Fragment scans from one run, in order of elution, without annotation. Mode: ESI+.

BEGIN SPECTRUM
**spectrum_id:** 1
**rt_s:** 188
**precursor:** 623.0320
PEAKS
125.964 4
269.925 4
287.934 4
289.931 8
291.924 4
331.943 10
333.939 4
351.951 10
353.947 5
373.956 6
393.964 22
395.960 5
413.971 13
415.967 12
455.983 19
457.980 4
475.990 19
477.985 35
478.979 4
540.004 92
541.005 11
558.016 28
559.022 4
623.032 100
END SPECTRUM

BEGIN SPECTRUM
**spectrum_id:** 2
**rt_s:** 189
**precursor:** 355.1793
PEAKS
93.037 9
95.018 5
105.039 12
107.057 6
119.056 6
133.074 5
143.055 6
144.970 6
159.056 6
168.993 6
197.113 10
203.089 6
213.104 6
225.071 5
312.902 8
339.186 11
345.162 8
353.165 10
355.179 100
END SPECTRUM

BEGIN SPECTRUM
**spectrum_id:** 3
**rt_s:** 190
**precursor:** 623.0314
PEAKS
289.931 6
331.943 8
351.951 9
353.948 4
393.963 18
395.960 4
413.971 12
415.967 12
455.982 15
457.978 5
475.990 17
477.986 32
478.982 4
540.004 87
541.005 8
558.018 23
623.031 100
END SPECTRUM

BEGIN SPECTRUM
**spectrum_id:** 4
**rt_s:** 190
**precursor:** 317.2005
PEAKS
81.036 42
93.037 40
105.038 76
107.054 84
109.071 43
119.057 100
121.072 51
129.043 31
131.058 58
133.074 88
135.054 31
143.059 49
145.075 89
147.056 47
147.092 52
155.062 34
157.078 44
159.093 74
161.073 73
169.078 50
173.111 48
177.069 42
185.111 48
197.115 32
199.127 39
201.108 43
209.114 38
253.180 36
END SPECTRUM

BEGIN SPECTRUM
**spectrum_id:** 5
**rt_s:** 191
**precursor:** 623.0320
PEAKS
125.963 4
290.914 4
331.943 13
333.938 4
351.951 7
353.947 4
393.963 20
413.971 12
415.968 13
455.982 18
457.981 5
475.989 19
477.985 35
478.982 4
540.004 93
541.004 9
558.015 31
623.033 100
END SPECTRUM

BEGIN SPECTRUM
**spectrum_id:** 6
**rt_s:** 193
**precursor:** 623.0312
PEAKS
125.963 4
269.925 4
289.930 5
331.942 9
351.951 7
353.948 4
373.956 4
393.963 18
413.970 10
415.965 11
455.982 18
457.982 5
475.988 16
477.985 27
540.004 76
541.004 8
558.016 27
623.031 100
END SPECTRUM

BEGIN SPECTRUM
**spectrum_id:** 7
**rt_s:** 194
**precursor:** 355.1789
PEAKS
90.943 4
105.039 7
117.040 5
128.033 5
145.074 8
157.077 6
159.057 5
169.074 7
185.024 4
185.111 9
189.107 4
197.110 5
223.080 5
225.111 5
225.146 4
297.134 8
337.167 5
353.170 4
355.178 100
END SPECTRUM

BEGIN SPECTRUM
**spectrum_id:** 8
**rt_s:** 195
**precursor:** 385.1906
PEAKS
144.145 5
150.981 5
151.087 7
177.044 5
204.866 5
286.153 5
310.909 7
323.192 9
325.200 7
326.211 8
329.105 5
329.161 5
343.214 6
357.201 5
359.192 5
367.170 5
369.190 12
385.191 100
END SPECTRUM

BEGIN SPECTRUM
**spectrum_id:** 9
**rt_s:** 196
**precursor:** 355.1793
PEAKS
84.995 5
91.022 6
93.037 6
95.049 6
105.042 8
123.011 6
131.058 10
145.075 6
157.077 11
183.025 6
185.078 7
193.080 7
195.096 11
210.117 5
211.093 6
223.075 6
223.130 7
238.114 6
250.973 6
299.195 6
339.177 6
353.167 14
355.179 100
END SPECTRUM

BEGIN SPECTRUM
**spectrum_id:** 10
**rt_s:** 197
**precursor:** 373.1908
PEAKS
105.040 11
131.019 6
131.058 7
157.080 6
159.093 12
169.079 7
177.067 6
183.096 9
195.097 7
213.113 8
217.104 8
229.109 8
243.125 5
251.168 9
353.169 14
357.192 7
370.200 6
371.173 100
373.191 73
END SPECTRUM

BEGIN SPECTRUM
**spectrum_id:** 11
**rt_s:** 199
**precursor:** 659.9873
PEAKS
292.879 2
297.135 15
298.139 3
323.164 2
325.205 7
327.144 7
327.182 5
327.219 16
328.220 4
329.191 4
339.183 17
340.188 6
341.198 41
342.198 8
343.212 23
344.219 10
345.194 6
345.228 4
347.215 3
355.180 15
357.160 100
357.193 64
358.163 27
358.198 16
359.207 4
386.212 2
527.018 3
563.224 2
END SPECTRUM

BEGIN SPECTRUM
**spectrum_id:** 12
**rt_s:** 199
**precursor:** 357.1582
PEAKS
105.040 2
121.072 2
133.075 4
145.076 2
155.060 2
157.078 4
159.093 4
163.053 3
169.077 3
171.094 4
183.095 2
195.097 3
197.109 2
211.129 2
257.138 6
297.134 100
298.138 15
299.143 2
315.146 5
355.176 12
357.158 94
END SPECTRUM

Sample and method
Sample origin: Sarcophyton glaucum
Instrument: maXis
Study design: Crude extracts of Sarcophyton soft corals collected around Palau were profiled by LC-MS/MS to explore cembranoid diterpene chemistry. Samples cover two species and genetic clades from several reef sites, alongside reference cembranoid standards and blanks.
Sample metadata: material: soft coral crude extract; strain: S. glaucum clade F; latitude and longitude as deposited: 7.54 N, 134.47 E; setting: West Channel; method: C18 reverse phase, ESI positive, maXis; extract: dichloromethane-methanol (1:1)
Project: Sarcophyton coral samples from Palau
